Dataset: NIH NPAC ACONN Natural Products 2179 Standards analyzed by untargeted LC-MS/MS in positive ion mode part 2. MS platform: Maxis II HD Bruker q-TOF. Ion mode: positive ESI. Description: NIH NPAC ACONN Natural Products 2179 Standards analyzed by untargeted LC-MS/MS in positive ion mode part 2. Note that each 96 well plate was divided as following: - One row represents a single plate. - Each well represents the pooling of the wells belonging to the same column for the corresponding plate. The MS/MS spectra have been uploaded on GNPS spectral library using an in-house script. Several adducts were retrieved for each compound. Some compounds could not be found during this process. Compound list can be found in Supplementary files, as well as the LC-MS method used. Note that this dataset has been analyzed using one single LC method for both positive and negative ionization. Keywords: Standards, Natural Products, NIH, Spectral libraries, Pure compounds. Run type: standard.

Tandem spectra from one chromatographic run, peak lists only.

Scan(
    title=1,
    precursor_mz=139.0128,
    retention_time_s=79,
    ions={69.973: 3, 78.997: 20, 79.019: 6, 79.986: 3, 80.017: 2, 80.993: 4, 82.995: 2, 86.987: 7, 88.992: 7, 90.980: 3, 92.989: 3, 97.008: 100, 99.011: 7, 100.998: 3, 110.008: 2, 115.023: 2, 118.016: 7, 120.989: 2, 122.970: 13, 123.006: 3, 123.976: 3, 125.004: 2, 125.958: 9, 126.964: 3}
)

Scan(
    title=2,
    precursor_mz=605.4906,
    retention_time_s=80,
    ions={123.991: 5, 139.921: 4, 150.953: 5, 152.947: 39, 153.944: 7, 153.990: 6, 154.998: 5, 155.932: 16, 170.958: 100, 171.956: 9, 172.949: 7, 175.985: 5, 185.948: 4, 188.969: 19, 194.977: 6, 318.928: 4, 450.973: 4, 489.491: 7, 536.487: 8, 544.495: 4, 545.484: 69, 545.621: 4, 545.985: 20, 546.490: 8, 565.959: 11, 566.481: 18, 566.958: 5, 575.487: 14}
)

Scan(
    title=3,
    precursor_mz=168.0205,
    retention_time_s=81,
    ions={72.937: 3, 79.004: 9, 79.020: 4, 87.908: 3, 89.942: 4, 91.970: 6, 92.994: 5, 96.008: 3, 96.022: 5, 99.980: 5, 100.001: 53, 101.004: 6, 101.999: 69, 102.997: 4, 104.022: 4, 108.016: 100, 109.006: 21, 110.009: 14, 111.002: 15, 112.000: 4, 120.981: 15, 134.955: 3, 137.017: 4, 138.018: 21, 138.981: 4, 141.003: 4, 144.988: 5, 155.027: 4}
)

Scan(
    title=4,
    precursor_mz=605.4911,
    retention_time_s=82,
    ions={137.924: 8, 138.921: 5, 150.951: 6, 152.946: 34, 153.938: 4, 155.934: 7, 168.957: 5, 170.958: 100, 171.962: 5, 172.954: 6, 188.970: 5, 245.937: 4, 247.931: 4, 319.932: 5, 339.951: 4, 436.952: 4, 480.478: 6, 526.508: 8, 527.475: 6, 536.486: 5, 536.975: 4, 544.489: 6, 545.487: 67, 545.985: 7, 565.956: 9, 572.772: 5, 575.497: 13, 576.480: 5}
)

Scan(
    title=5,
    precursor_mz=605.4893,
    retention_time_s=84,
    ions={137.921: 13, 150.952: 9, 152.948: 56, 153.948: 5, 155.935: 14, 168.962: 11, 170.957: 88, 172.954: 9, 173.948: 9, 175.992: 7, 188.967: 19, 247.933: 14, 250.912: 6, 321.927: 6, 337.944: 5, 527.482: 6, 536.480: 14, 537.006: 11, 541.848: 6, 544.479: 5, 544.519: 9, 545.488: 100, 545.997: 16, 546.490: 17, 565.966: 7, 566.488: 10, 566.987: 9, 575.494: 18}
)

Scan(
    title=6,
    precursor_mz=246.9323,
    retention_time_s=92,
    ions={90.904: 23, 97.006: 4, 105.043: 6, 106.992: 9, 108.914: 4, 109.976: 7, 125.000: 26, 125.975: 7, 134.985: 5, 136.917: 5, 140.997: 15, 143.011: 50, 143.983: 37, 153.894: 34, 157.013: 9, 159.008: 100, 161.990: 4, 168.917: 31, 168.991: 32, 170.973: 7, 171.905: 54, 171.980: 6, 186.023: 5, 186.928: 76, 186.971: 5, 187.002: 43, 189.915: 23, 204.940: 6}
)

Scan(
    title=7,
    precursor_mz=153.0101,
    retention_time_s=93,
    ions={78.997: 50, 79.023: 21, 88.989: 5, 90.977: 7, 97.008: 100, 101.013: 19, 104.959: 11, 104.994: 30, 107.983: 6, 108.991: 13, 109.011: 12, 110.019: 22, 115.018: 10, 117.964: 5, 118.017: 21, 120.989: 6, 122.967: 8, 123.007: 46, 124.010: 5, 124.985: 6, 126.996: 8, 127.972: 8, 139.001: 16, 140.979: 34, 141.016: 40, 141.987: 27, 142.994: 6, 150.966: 4}
)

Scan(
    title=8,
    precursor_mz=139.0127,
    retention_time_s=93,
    ions={76.962: 3, 78.997: 45, 79.018: 7, 88.000: 5, 88.963: 4, 92.975: 7, 96.005: 4, 97.006: 100, 99.002: 7, 100.998: 7, 101.995: 6, 102.998: 6, 104.957: 6, 106.976: 3, 108.988: 6, 109.010: 7, 110.004: 4, 118.017: 21, 119.016: 7, 120.991: 4, 122.969: 19, 123.974: 3, 125.957: 3, 125.976: 4, 127.000: 3, 127.988: 5, 132.001: 6, 137.018: 3}
)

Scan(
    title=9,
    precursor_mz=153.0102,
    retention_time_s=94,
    ions={78.995: 46, 79.021: 21, 87.945: 4, 88.985: 3, 90.977: 10, 95.029: 3, 97.008: 100, 99.851: 3, 101.014: 18, 103.010: 3, 104.956: 3, 104.995: 18, 105.934: 3, 105.966: 3, 106.882: 7, 106.968: 6, 108.990: 6, 109.083: 3, 110.018: 19, 118.014: 6, 119.910: 3, 122.969: 5, 123.008: 25, 124.975: 5, 139.008: 6, 140.981: 21, 141.015: 31, 141.987: 13}
)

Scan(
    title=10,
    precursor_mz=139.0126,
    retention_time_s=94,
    ions={76.968: 8, 76.987: 4, 77.995: 3, 78.995: 33, 80.023: 3, 80.992: 5, 86.991: 10, 87.991: 4, 88.964: 3, 88.994: 10, 91.957: 9, 94.966: 2, 95.010: 9, 95.997: 7, 97.007: 100, 97.995: 5, 99.003: 3, 100.994: 5, 104.962: 10, 108.988: 4, 109.011: 8, 115.017: 4, 117.002: 3, 118.015: 5, 122.969: 22, 123.975: 8, 125.952: 2}
)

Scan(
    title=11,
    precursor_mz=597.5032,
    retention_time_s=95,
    ions={136.977: 6, 168.979: 9, 172.994: 6, 222.987: 5, 239.996: 5, 259.944: 6, 266.028: 5, 319.935: 8, 394.905: 4, 399.927: 7, 433.878: 5, 451.487: 11, 460.494: 5, 498.501: 20, 498.963: 6, 507.510: 7, 507.969: 7, 518.957: 6, 519.483: 28, 523.858: 5, 528.498: 100, 528.719: 7, 528.996: 14, 529.504: 6, 536.481: 5, 537.496: 11, 545.486: 5, 546.496: 5}
)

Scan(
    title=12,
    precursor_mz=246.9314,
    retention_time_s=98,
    ions={88.911: 5, 89.907: 4, 90.903: 11, 95.011: 5, 99.002: 10, 105.047: 4, 108.912: 16, 109.977: 6, 123.967: 5, 125.002: 12, 125.970: 4, 140.997: 16, 143.013: 64, 143.983: 23, 144.937: 4, 153.855: 4, 153.897: 20, 157.008: 7, 159.007: 100, 168.918: 33, 168.991: 33, 169.896: 4, 171.904: 63, 171.974: 8, 186.929: 84, 186.976: 5, 187.003: 54, 189.915: 17}
)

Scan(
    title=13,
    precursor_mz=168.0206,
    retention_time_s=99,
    ions={79.004: 12, 79.021: 5, 88.009: 4, 91.985: 11, 92.994: 11, 94.011: 4, 95.020: 5, 99.008: 8, 100.001: 100, 101.005: 17, 101.999: 69, 102.998: 13, 103.967: 5, 103.998: 5, 108.017: 56, 109.005: 39, 110.009: 17, 111.003: 18, 112.000: 4, 117.022: 13, 120.976: 21, 134.955: 5, 138.015: 17, 138.991: 14, 139.015: 5, 151.996: 6, 152.927: 6, 155.023: 4}
)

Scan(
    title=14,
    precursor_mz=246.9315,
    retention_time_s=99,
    ions={90.904: 13, 97.005: 13, 101.022: 6, 108.921: 11, 124.998: 21, 125.974: 9, 126.922: 12, 127.009: 4, 140.995: 32, 143.011: 66, 143.980: 24, 145.990: 4, 153.870: 5, 153.895: 39, 153.971: 5, 157.012: 15, 159.007: 88, 166.973: 4, 168.882: 5, 168.916: 31, 168.992: 38, 171.904: 43, 185.008: 4, 186.928: 100, 187.003: 76, 189.917: 18, 195.862: 6, 228.915: 4}
)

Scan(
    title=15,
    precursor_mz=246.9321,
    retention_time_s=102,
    ions={79.019: 6, 90.904: 23, 99.004: 7, 105.036: 5, 108.913: 14, 116.956: 6, 121.949: 6, 125.001: 39, 125.970: 7, 126.924: 13, 140.995: 25, 143.012: 74, 143.984: 25, 153.894: 37, 154.896: 10, 159.007: 75, 168.917: 62, 168.993: 45, 170.905: 5, 171.902: 49, 179.058: 8, 186.927: 100, 187.001: 61, 187.038: 5, 187.932: 8, 189.915: 29, 204.938: 8, 210.019: 5}
)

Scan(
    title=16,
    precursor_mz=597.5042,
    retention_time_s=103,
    ions={136.976: 7, 152.948: 4, 154.986: 6, 166.027: 4, 170.955: 5, 173.003: 7, 185.950: 5, 247.903: 4, 247.933: 8, 330.975: 6, 339.705: 4, 418.148: 4, 440.306: 5, 442.486: 7, 443.710: 5, 451.494: 12, 473.491: 4, 498.500: 8, 519.493: 27, 528.494: 100, 528.737: 5, 529.001: 12, 529.507: 11, 530.490: 5, 532.239: 4, 537.501: 7, 545.481: 4, 565.967: 19}
)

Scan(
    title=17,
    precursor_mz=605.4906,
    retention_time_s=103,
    ions={89.942: 6, 137.924: 14, 139.916: 8, 150.953: 6, 152.948: 64, 155.935: 7, 168.960: 8, 170.958: 100, 171.959: 8, 172.950: 7, 173.942: 9, 175.988: 6, 188.969: 22, 247.934: 6, 319.941: 7, 321.929: 7, 339.943: 8, 453.955: 10, 536.493: 8, 544.487: 12, 545.489: 94, 545.992: 21, 546.492: 8, 566.487: 8, 575.490: 20, 576.002: 16, 576.479: 6, 578.732: 6}
)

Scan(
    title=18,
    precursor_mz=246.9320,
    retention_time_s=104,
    ions={90.904: 15, 97.007: 6, 99.007: 4, 104.078: 6, 108.914: 13, 109.976: 12, 119.076: 4, 124.092: 8, 124.958: 4, 125.001: 13, 125.973: 5, 132.986: 4, 140.996: 30, 143.013: 65, 143.984: 20, 144.908: 4, 153.894: 33, 157.010: 8, 159.007: 100, 168.917: 27, 168.991: 35, 171.905: 40, 171.976: 5, 185.008: 5, 186.928: 76, 187.003: 45, 189.914: 8, 204.942: 12}
)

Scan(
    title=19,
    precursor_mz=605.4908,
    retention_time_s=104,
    ions={120.944: 4, 123.992: 8, 131.002: 5, 137.922: 10, 152.947: 35, 155.932: 13, 170.957: 100, 173.947: 27, 188.966: 10, 222.961: 4, 247.913: 5, 250.898: 4, 256.977: 4, 265.915: 4, 320.931: 5, 321.924: 5, 340.915: 5, 398.438: 5, 536.482: 7, 544.480: 4, 545.491: 75, 545.990: 16, 546.474: 6, 557.484: 4, 565.969: 4, 566.484: 9, 566.998: 4, 575.492: 11}
)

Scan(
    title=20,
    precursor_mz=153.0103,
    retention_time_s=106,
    ions={72.936: 3, 78.996: 23, 79.022: 5, 88.992: 9, 90.980: 5, 92.950: 3, 97.008: 100, 97.044: 4, 99.013: 6, 101.012: 7, 104.997: 8, 106.976: 7, 108.991: 6, 109.011: 16, 110.018: 8, 115.023: 5, 118.016: 11, 122.969: 4, 123.008: 25, 125.005: 5, 132.012: 5, 139.002: 8, 140.977: 22, 140.998: 6, 141.016: 28, 141.986: 7, 142.998: 8, 150.962: 7}
)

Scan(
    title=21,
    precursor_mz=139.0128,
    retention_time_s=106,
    ions={78.996: 44, 79.023: 11, 86.990: 3, 88.993: 3, 90.977: 2, 93.990: 6, 95.008: 4, 95.998: 3, 97.007: 100, 97.998: 7, 99.001: 9, 103.002: 2, 103.923: 2, 106.970: 1, 108.944: 5, 109.010: 18, 110.012: 3, 115.014: 2, 117.003: 2, 118.002: 5, 118.965: 5, 120.990: 7, 122.969: 17, 123.923: 2, 123.976: 9, 124.965: 2}
)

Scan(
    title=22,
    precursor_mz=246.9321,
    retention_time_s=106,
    ions={90.902: 13, 97.011: 11, 99.000: 10, 103.979: 4, 104.959: 4, 111.991: 3, 112.985: 3, 125.002: 17, 125.972: 9, 141.003: 8, 143.009: 43, 143.982: 31, 152.928: 4, 153.893: 24, 158.012: 4, 159.008: 100, 160.010: 7, 168.915: 35, 168.993: 27, 171.868: 3, 171.904: 49, 176.959: 4, 185.003: 9, 186.928: 58, 187.002: 54, 189.915: 9, 204.937: 9, 227.067: 6}
)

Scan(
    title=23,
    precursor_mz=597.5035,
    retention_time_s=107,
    ions={136.972: 12, 139.010: 5, 155.939: 5, 173.993: 4, 222.932: 5, 265.028: 5, 266.921: 6, 268.924: 5, 321.938: 5, 356.926: 5, 361.941: 4, 369.844: 4, 438.100: 5, 451.503: 16, 451.993: 4, 498.490: 27, 519.492: 18, 519.714: 4, 528.501: 100, 528.731: 5, 528.811: 4, 529.000: 16, 529.505: 6, 537.512: 12, 545.490: 5, 545.964: 6, 565.966: 10, 566.944: 9}
)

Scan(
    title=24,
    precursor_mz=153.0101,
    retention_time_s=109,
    ions={72.939: 4, 74.930: 4, 78.997: 63, 88.968: 5, 88.992: 4, 90.949: 6, 90.979: 10, 97.007: 100, 101.015: 25, 104.996: 13, 106.974: 13, 108.959: 3, 108.990: 10, 109.008: 4, 110.018: 25, 115.017: 5, 118.017: 11, 122.972: 7, 123.009: 14, 123.989: 8, 125.004: 5, 125.957: 6, 132.013: 4, 140.980: 28, 141.016: 38, 141.983: 4, 145.962: 3, 150.965: 6}
)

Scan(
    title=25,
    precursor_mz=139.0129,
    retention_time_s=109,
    ions={76.969: 5, 78.997: 35, 79.020: 9, 80.989: 4, 86.989: 8, 88.992: 9, 96.001: 5, 97.008: 100, 99.009: 6, 104.958: 7, 106.974: 10, 107.943: 4, 109.013: 4, 110.999: 7, 115.017: 5, 118.014: 6, 118.992: 2, 120.955: 3, 122.966: 6, 123.974: 5, 124.962: 9, 125.955: 3, 131.961: 3}
)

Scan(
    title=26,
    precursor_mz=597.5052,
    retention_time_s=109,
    ions={79.025: 7, 136.977: 8, 149.977: 5, 154.984: 10, 172.995: 8, 229.993: 6, 249.931: 6, 321.943: 12, 338.934: 5, 411.067: 5, 411.368: 4, 457.890: 4, 498.494: 5, 518.463: 7, 519.479: 6, 525.696: 4, 528.498: 100, 528.716: 5, 528.992: 10, 529.490: 5, 537.504: 11, 545.491: 7, 545.945: 9, 546.007: 4, 546.952: 5, 565.955: 12, 566.962: 5, 590.666: 7}
)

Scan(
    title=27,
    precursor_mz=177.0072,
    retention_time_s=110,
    ions={76.995: 2, 77.989: 4, 78.991: 2, 79.020: 3, 86.003: 29, 86.999: 20, 87.996: 6, 91.054: 7, 95.009: 100, 96.006: 35, 97.003: 10, 104.014: 47, 105.013: 19, 107.002: 2, 107.996: 3, 108.993: 5, 109.991: 2, 116.005: 12, 117.003: 11, 118.000: 10, 118.997: 3, 120.942: 2, 125.012: 6, 126.010: 6, 138.999: 2, 146.008: 4, 156.978: 4, 174.986: 4}
)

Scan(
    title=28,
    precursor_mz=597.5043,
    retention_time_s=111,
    ions={90.950: 7, 95.011: 6, 138.998: 5, 152.052: 6, 154.988: 7, 170.963: 9, 172.993: 6, 245.940: 6, 247.026: 6, 256.960: 7, 260.992: 5, 337.250: 5, 339.953: 10, 350.971: 5, 433.505: 6, 442.487: 7, 451.496: 9, 472.491: 10, 472.989: 6, 507.493: 25, 519.499: 19, 519.996: 9, 528.499: 100, 528.995: 22, 537.507: 9, 538.011: 9, 565.962: 11, 566.958: 11}
)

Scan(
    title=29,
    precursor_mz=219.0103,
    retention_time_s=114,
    ions={79.022: 29, 81.016: 9, 92.959: 9, 99.003: 17, 105.070: 6, 108.995: 7, 117.015: 9, 117.059: 9, 120.992: 6, 122.984: 10, 125.975: 17, 132.956: 6, 134.921: 6, 134.955: 19, 140.997: 27, 143.926: 9, 143.961: 10, 143.984: 51, 144.050: 5, 152.965: 14, 157.002: 6, 159.007: 100, 161.012: 6, 176.981: 11, 181.898: 8, 201.005: 13, 202.071: 5, 219.010: 21}
)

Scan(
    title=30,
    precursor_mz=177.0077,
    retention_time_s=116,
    ions={76.999: 6, 77.987: 4, 78.985: 2, 78.997: 2, 86.003: 25, 86.995: 14, 87.992: 2, 91.054: 6, 95.009: 100, 95.983: 3, 96.006: 30, 97.004: 7, 98.993: 2, 104.014: 30, 105.013: 14, 107.002: 2, 108.995: 4, 116.005: 20, 117.003: 13, 118.000: 9, 118.946: 2, 119.992: 2, 125.011: 9, 126.011: 5, 134.979: 2, 146.010: 2, 147.004: 3, 174.982: 3}
)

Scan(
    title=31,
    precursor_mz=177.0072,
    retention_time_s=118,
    ions={76.998: 3, 77.994: 2, 78.993: 5, 79.020: 2, 86.003: 37, 86.995: 18, 87.991: 6, 91.047: 2, 94.984: 3, 95.009: 100, 96.007: 32, 97.004: 11, 104.014: 45, 105.012: 16, 106.010: 5, 108.994: 5, 116.006: 29, 117.004: 13, 118.000: 13, 118.998: 3, 119.990: 2, 125.011: 8, 126.007: 4, 137.999: 5, 138.994: 2, 146.006: 4, 147.008: 4, 174.989: 3}
)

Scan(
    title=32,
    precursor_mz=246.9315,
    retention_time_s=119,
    ions={90.904: 24, 97.008: 4, 106.991: 5, 108.914: 12, 125.000: 30, 125.978: 4, 132.078: 5, 139.001: 5, 140.999: 17, 142.992: 9, 143.014: 25, 143.984: 23, 144.013: 5, 153.894: 42, 153.970: 6, 159.007: 100, 168.918: 30, 168.993: 23, 169.919: 5, 171.903: 56, 172.978: 5, 174.128: 17, 186.929: 85, 187.001: 55, 187.927: 4, 189.915: 10, 204.936: 8, 230.159: 6}
)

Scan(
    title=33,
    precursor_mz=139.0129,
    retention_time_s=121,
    ions={76.958: 3, 78.995: 44, 79.020: 17, 81.001: 10, 85.962: 2, 86.993: 9, 88.962: 3, 88.993: 24, 90.980: 9, 92.984: 6, 96.005: 5, 97.007: 100, 99.002: 15, 100.004: 6, 100.999: 2, 105.966: 6, 106.012: 3, 109.009: 3, 109.989: 4, 116.999: 5, 118.016: 9, 120.904: 4, 122.968: 18, 123.978: 5, 124.963: 4, 125.960: 7, 131.003: 3, 135.925: 2}
)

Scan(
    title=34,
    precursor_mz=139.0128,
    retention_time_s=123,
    ions={78.997: 45, 79.021: 8, 80.057: 2, 86.008: 4, 87.932: 2, 88.960: 2, 88.992: 6, 93.985: 2, 95.009: 3, 96.002: 9, 97.007: 100, 99.007: 8, 102.980: 3, 103.992: 3, 104.016: 3, 104.957: 5, 105.967: 5, 109.008: 3, 115.021: 4, 118.014: 8, 120.959: 2, 121.027: 2, 122.972: 4, 124.960: 4, 124.979: 3}
)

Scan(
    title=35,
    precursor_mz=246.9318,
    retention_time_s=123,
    ions={78.995: 8, 81.016: 6, 90.903: 24, 108.913: 16, 113.022: 8, 125.002: 14, 125.970: 6, 135.926: 6, 140.995: 18, 143.011: 78, 143.985: 41, 153.893: 37, 157.013: 7, 158.982: 4, 159.006: 97, 161.011: 6, 168.918: 54, 168.990: 26, 171.869: 6, 171.905: 48, 185.014: 5, 186.126: 4, 186.928: 100, 187.001: 72, 187.062: 4, 189.917: 39, 190.922: 4, 204.939: 4}
)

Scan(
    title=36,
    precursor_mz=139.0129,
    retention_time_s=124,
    ions={70.000: 5, 70.983: 6, 76.965: 4, 78.997: 38, 79.018: 4, 79.979: 5, 86.003: 4, 87.009: 5, 87.991: 4, 88.990: 8, 90.995: 6, 95.991: 6, 97.006: 100, 99.004: 22, 101.000: 10, 103.959: 4, 104.959: 20, 109.012: 21, 115.019: 4, 116.986: 5, 117.017: 4, 119.001: 4, 120.986: 3, 122.968: 7, 123.977: 10, 124.961: 5, 125.945: 4, 126.998: 4}
)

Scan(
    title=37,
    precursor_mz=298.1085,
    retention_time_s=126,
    ions={88.914: 13, 105.060: 13, 116.049: 32, 121.026: 13, 130.042: 13, 137.970: 12, 138.949: 11, 144.046: 12, 149.059: 32, 152.022: 11, 161.047: 24, 176.070: 95, 188.107: 12, 191.080: 11, 192.070: 10, 194.095: 12, 219.092: 14, 228.121: 11, 236.995: 34, 237.060: 11, 237.988: 18, 238.099: 17, 238.954: 11, 238.990: 14, 254.072: 12, 281.115: 10, 283.082: 25, 298.108: 100}
)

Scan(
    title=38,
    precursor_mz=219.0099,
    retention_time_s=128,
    ions={80.989: 5, 97.005: 11, 99.003: 17, 110.982: 2, 120.982: 3, 125.977: 7, 128.049: 5, 133.063: 2, 134.096: 5, 134.953: 5, 140.975: 2, 140.995: 12, 141.990: 3, 143.934: 3, 143.983: 26, 145.976: 6, 152.970: 3, 158.954: 26, 159.007: 100, 159.956: 3, 167.982: 3, 176.978: 2, 196.954: 3, 201.000: 7, 201.997: 3, 207.044: 2, 219.009: 8}
)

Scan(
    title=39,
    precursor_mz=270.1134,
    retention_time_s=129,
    ions={79.013: 2, 117.055: 5, 124.113: 3, 130.067: 4, 131.074: 7, 132.082: 10, 134.063: 4, 146.062: 10, 153.069: 2, 160.076: 12, 161.079: 3, 162.092: 3, 163.064: 2, 181.061: 2, 197.059: 2, 198.091: 2, 210.065: 2, 213.052: 2, 223.064: 3, 226.033: 2, 226.064: 5, 227.069: 6, 238.085: 16, 239.058: 5, 254.042: 4, 254.082: 94, 255.085: 12, 270.112: 100}
)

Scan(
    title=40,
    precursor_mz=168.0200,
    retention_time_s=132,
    ions={78.015: 11, 84.976: 6, 91.975: 7, 91.990: 18, 92.994: 47, 97.006: 9, 100.001: 75, 100.101: 10, 101.004: 45, 101.999: 100, 102.973: 7, 103.000: 22, 103.978: 6, 108.017: 87, 109.007: 41, 109.997: 14, 110.999: 9, 112.003: 9, 119.001: 12, 120.008: 6, 120.978: 5, 129.013: 16, 135.983: 6, 138.018: 37, 138.992: 13, 139.016: 13, 139.996: 10, 156.031: 8}
)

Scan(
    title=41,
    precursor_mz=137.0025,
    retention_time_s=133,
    ions={72.107: 3, 74.977: 5, 76.998: 14, 77.987: 11, 79.047: 3, 86.002: 23, 86.927: 2, 86.993: 77, 87.105: 3, 87.927: 2, 89.926: 2, 91.983: 3, 95.009: 100, 96.000: 51, 96.126: 2, 96.997: 3, 99.998: 2, 100.936: 6, 100.991: 3, 102.952: 3, 103.987: 3, 104.013: 46, 105.012: 4, 108.007: 2, 116.008: 11, 120.968: 9, 125.010: 14}
)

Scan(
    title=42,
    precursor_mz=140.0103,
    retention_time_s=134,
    ions={78.997: 69, 81.016: 12, 87.956: 8, 97.007: 100, 97.081: 5, 97.135: 6, 99.004: 49, 100.942: 5, 104.958: 17, 106.999: 22, 110.010: 15, 110.986: 22, 116.958: 9, 119.017: 13, 122.160: 4, 122.972: 8, 124.968: 8, 125.971: 13}
)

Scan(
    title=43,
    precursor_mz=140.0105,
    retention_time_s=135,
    ions={78.963: 20, 78.997: 73, 80.995: 98, 88.994: 66, 89.022: 18, 96.994: 34, 97.009: 100, 97.991: 35, 99.001: 97, 106.992: 33, 107.970: 34, 109.963: 23, 110.010: 26, 112.002: 74, 114.040: 13, 115.014: 32, 119.020: 30, 122.971: 19, 124.966: 78, 125.972: 48, 128.994: 20}
)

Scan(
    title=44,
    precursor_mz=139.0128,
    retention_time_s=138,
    ions={70.979: 11, 76.964: 4, 78.996: 37, 79.023: 8, 85.969: 4, 86.990: 6, 87.002: 8, 88.995: 19, 90.947: 3, 90.997: 4, 92.988: 4, 95.998: 3, 97.008: 100, 97.993: 13, 98.034: 7, 99.003: 3, 100.006: 3, 102.994: 3, 104.958: 9, 104.995: 5, 108.019: 3, 108.990: 9, 110.009: 4, 115.017: 4, 118.014: 12, 120.023: 5, 122.968: 11, 123.975: 6}
)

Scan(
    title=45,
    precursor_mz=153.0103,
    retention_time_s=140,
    ions={72.004: 5, 74.928: 11, 78.997: 42, 79.022: 10, 88.963: 6, 88.996: 6, 90.976: 7, 92.007: 6, 93.052: 6, 93.984: 7, 97.007: 100, 101.016: 25, 104.957: 8, 104.995: 49, 109.013: 5, 110.018: 30, 120.941: 11, 123.009: 20, 124.983: 5, 126.994: 6, 127.088: 5, 132.013: 16, 139.002: 31, 140.978: 55, 141.015: 28, 141.989: 9, 148.986: 6, 150.968: 13}
)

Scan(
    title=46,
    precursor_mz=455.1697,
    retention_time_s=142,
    ions={98.974: 13, 105.071: 14, 107.088: 16, 145.107: 19, 147.118: 14, 159.000: 19, 163.075: 12, 167.034: 14, 173.132: 13, 175.147: 29, 191.027: 19, 201.017: 39, 219.017: 25, 237.027: 63, 255.038: 19, 261.042: 25, 279.001: 21, 279.035: 75, 321.051: 14, 377.157: 89, 377.660: 37, 378.121: 14, 378.174: 22, 386.163: 100, 386.664: 65, 395.242: 13, 397.238: 20, 405.040: 13}
)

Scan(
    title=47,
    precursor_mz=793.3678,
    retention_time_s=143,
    ions={79.020: 100, 81.018: 5, 85.029: 27, 109.028: 7, 127.040: 10, 135.117: 6, 145.049: 19, 153.053: 7, 155.069: 5, 163.060: 15, 171.116: 6, 215.175: 5, 217.123: 6, 221.131: 4, 233.193: 5, 269.154: 5, 325.113: 4, 327.231: 5, 328.248: 5, 337.215: 30, 355.229: 43, 356.231: 16, 357.239: 7, 373.239: 38, 374.242: 12, 391.248: 46, 553.312: 4, 678.379: 5}
)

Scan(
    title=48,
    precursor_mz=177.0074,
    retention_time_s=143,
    ions={76.998: 7, 77.987: 3, 86.003: 21, 86.999: 12, 87.997: 9, 91.054: 2, 95.009: 100, 96.006: 37, 96.890: 2, 97.002: 3, 98.000: 2, 101.981: 2, 104.014: 50, 105.012: 17, 106.011: 2, 107.999: 4, 108.995: 6, 116.005: 29, 117.003: 22, 118.000: 8, 119.005: 3, 125.011: 13, 126.009: 11, 146.009: 2, 147.006: 9, 148.002: 4, 158.980: 2, 174.989: 3}
)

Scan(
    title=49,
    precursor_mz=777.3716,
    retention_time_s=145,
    ions={79.020: 100, 81.015: 7, 85.029: 21, 87.042: 5, 95.088: 6, 107.087: 6, 127.044: 14, 145.050: 24, 145.097: 4, 163.058: 14, 187.139: 6, 197.135: 5, 229.117: 10, 285.038: 9, 303.210: 5, 325.118: 9, 337.219: 14, 339.233: 45, 355.232: 4, 356.234: 19, 357.242: 62, 358.251: 8, 359.243: 5, 375.254: 100, 376.257: 16, 453.266: 5, 519.304: 9, 698.334: 8}
)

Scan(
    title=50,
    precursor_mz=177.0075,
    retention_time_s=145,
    ions={76.997: 8, 77.996: 5, 80.012: 1, 86.003: 17, 86.996: 10, 87.996: 4, 95.009: 100, 96.006: 27, 97.005: 11, 97.999: 2, 99.991: 5, 104.014: 46, 105.013: 11, 107.999: 2, 108.996: 5, 116.006: 29, 117.003: 14, 118.000: 10, 118.988: 2, 125.013: 8, 126.008: 9, 127.005: 1, 136.959: 2, 138.997: 2, 146.009: 6, 147.006: 3, 156.976: 1, 174.981: 2}
)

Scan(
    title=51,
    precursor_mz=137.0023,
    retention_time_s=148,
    ions={74.012: 3, 77.001: 3, 77.987: 16, 79.017: 2, 80.100: 2, 86.004: 27, 86.993: 57, 87.927: 3, 87.999: 5, 91.045: 3, 92.989: 2, 95.009: 100, 95.999: 63, 97.004: 7, 99.007: 3, 102.953: 3, 103.952: 3, 104.014: 37, 104.133: 2, 105.003: 4, 109.989: 4, 115.973: 4, 116.004: 21, 117.004: 5, 118.017: 3, 125.007: 7}
)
